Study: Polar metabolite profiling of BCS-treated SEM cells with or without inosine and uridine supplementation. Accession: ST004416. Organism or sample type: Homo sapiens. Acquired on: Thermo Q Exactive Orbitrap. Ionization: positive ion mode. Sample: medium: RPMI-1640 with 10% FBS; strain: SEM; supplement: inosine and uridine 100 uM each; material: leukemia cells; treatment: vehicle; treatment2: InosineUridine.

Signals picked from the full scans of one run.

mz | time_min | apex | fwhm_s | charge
132.054 | 8.11 | 1.9e6 | 22 | -
251.036 | 8.11 | 1.1e6 | 14 | -
266.087 | 8.11 | 7.8e5 | 21 | -
167.048 | 8.11 | 7.5e5 | 13 | -
85.048 | 8.11 | 7.2e5 | 6 | -
148.060 | 8.12 | 8.2e6 | 9 | -
147.082 | 8.12 | 1.8e6 | 20 | -
148.004 | 8.12 | 1.1e6 | 23 | -
144.982 | 8.14 | 2.5e6 | 23 | -
130.054 | 8.14 | 1.9e6 | 17 | -
95.013 | 8.14 | 1.5e6 | 8 | -
147.081 | 8.14 | 1.5e6 | 18 | -
486.072 | 8.14 | 8.9e5 | 21 | 1
399.012 | 8.18 | 1.3e6 | 22 | -
365.105 | 8.18 | 9.2e5 | 17 | -
333.086 | 8.20 | 2.1e7 | 23 | 1
361.057 | 8.20 | 1.4e7 | 21 | -
336.090 | 8.20 | 4.5e6 | 21 | 1
360.060 | 8.20 | 3.6e6 | 20 | -
102.055 | 8.20 | 2.2e6 | 13 | -
377.087 | 8.20 | 1.2e6 | 23 | -
537.042 | 8.20 | 8.6e5 | 15 | 1
249.108 | 8.20 | 8.2e5 | 48 | -
147.125 | 8.20 | 7.6e5 | 6 | -
379.086 | 8.20 | 7.3e5 | 22 | -
90.055 | 8.22 | 2.2e6 | 23 | -
368.082 | 8.22 | 1.4e6 | 17 | -
141.018 | 8.24 | 5.1e6 | 11 | -
382.042 | 8.24 | 2.9e6 | 21 | -
255.016 | 8.24 | 9.4e5 | 18 | -
373.037 | 8.24 | 8.7e5 | 18 | -
383.038 | 8.26 | 1.2e7 | 20 | -
378.083 | 8.26 | 4.6e6 | 22 | -
129.018 | 8.26 | 3.1e6 | 17 | 1
87.055 | 8.26 | 2.7e6 | 8 | -
362.060 | 8.26 | 2.0e6 | 21 | 1
276.998 | 8.26 | 1.3e6 | 18 | -
210.061 | 8.26 | 1.1e6 | 18 | -
237.006 | 8.26 | 9.3e5 | 18 | -
133.061 | 8.28 | 3.6e7 | 8 | -
233.077 | 8.28 | 6.0e6 | 17 | -
232.043 | 8.28 | 1.8e6 | 22 | -
276.071 | 8.28 | 1.2e6 | 17 | 1
190.071 | 8.28 | 7.7e5 | 14 | -
177.039 | 8.30 | 2.1e7 | 17 | 1
199.021 | 8.30 | 5.2e6 | 17 | -
141.018 | 8.30 | 5.0e6 | 7 | 1
95.013 | 8.30 | 2.2e6 | 11 | -
194.066 | 8.30 | 2.2e6 | 18 | -
263.087 | 8.32 | 4.0e6 | 11 | 1
384.042 | 8.32 | 1.7e6 | 20 | -
191.066 | 8.32 | 1.2e6 | 19 | -
743.089 | 8.32 | 9.3e5 | 16 | 1
133.061 | 8.33 | 4.4e7 | 8 | 1
104.071 | 8.33 | 2.0e6 | 24 | -
116.034 | 8.33 | 1.9e6 | 11 | -
493.110 | 8.35 | 1.1e6 | 9 | -
294.081 | 8.35 | 8.7e5 | 15 | -
393.102 | 8.35 | 7.3e5 | 23 | -
148.052 | 8.35 | 7.1e5 | 15 | -
148.012 | 8.37 | 8.2e5 | 6 | -
84.044 | 8.39 | 2.3e7 | 7 | -
148.053 | 8.39 | 1.5e6 | 9 | -
375.040 | 8.39 | 8.0e5 | 33 | -
154.074 | 8.41 | 7.0e6 | 6 | -
126.022 | 8.41 | 6.7e6 | 9 | -
155.042 | 8.41 | 9.4e5 | 10 | -
184.073 | 8.43 | 6.0e8 | 26 | -
148.065 | 8.43 | 2.7e6 | 11 | -
185.071 | 8.43 | 2.2e6 | 24 | -
130.045 | 8.43 | 1.5e6 | 15 | -
131.053 | 8.45 | 1.1e7 | 15 | -
125.000 | 8.45 | 3.3e6 | 24 | -
131.034 | 8.45 | 2.3e6 | 13 | -
508.110 | 8.45 | 1.6e6 | 15 | 1
149.058 | 8.45 | 1.5e6 | 14 | -
85.048 | 8.45 | 1.3e6 | 13 | -
98.984 | 8.45 | 1.3e6 | 9 | -
368.091 | 8.45 | 1.2e6 | 10 | -
148.060 | 8.47 | 4.0e8 | 14 | 1
102.055 | 8.47 | 2.3e7 | 11 | 1
206.055 | 8.47 | 5.5e6 | 16 | 1
184.082 | 8.47 | 4.3e6 | 21 | -
184.007 | 8.47 | 2.5e6 | 11 | -
136.064 | 8.47 | 2.3e6 | 13 | -
184.062 | 8.47 | 2.1e6 | 23 | -
130.046 | 8.47 | 1.8e6 | 7 | 1
184.142 | 8.47 | 1.7e6 | 6 | -
130.010 | 8.47 | 1.0e6 | 7 | -
86.096 | 8.47 | 8.4e5 | 7 | -
389.121 | 8.47 | 7.6e5 | 11 | -
185.077 | 8.49 | 3.3e7 | 25 | 1
149.064 | 8.49 | 2.4e7 | 14 | 1
367.139 | 8.49 | 2.0e7 | 10 | 1
184.067 | 8.49 | 5.0e6 | 19 | -
118.086 | 8.49 | 3.4e6 | 23 | -
184.084 | 8.49 | 1.8e6 | 16 | -
184.138 | 8.49 | 1.7e6 | 24 | -
85.028 | 8.49 | 7.8e5 | 28 | -
98.984 | 8.51 | 1.2e6 | 15 | -
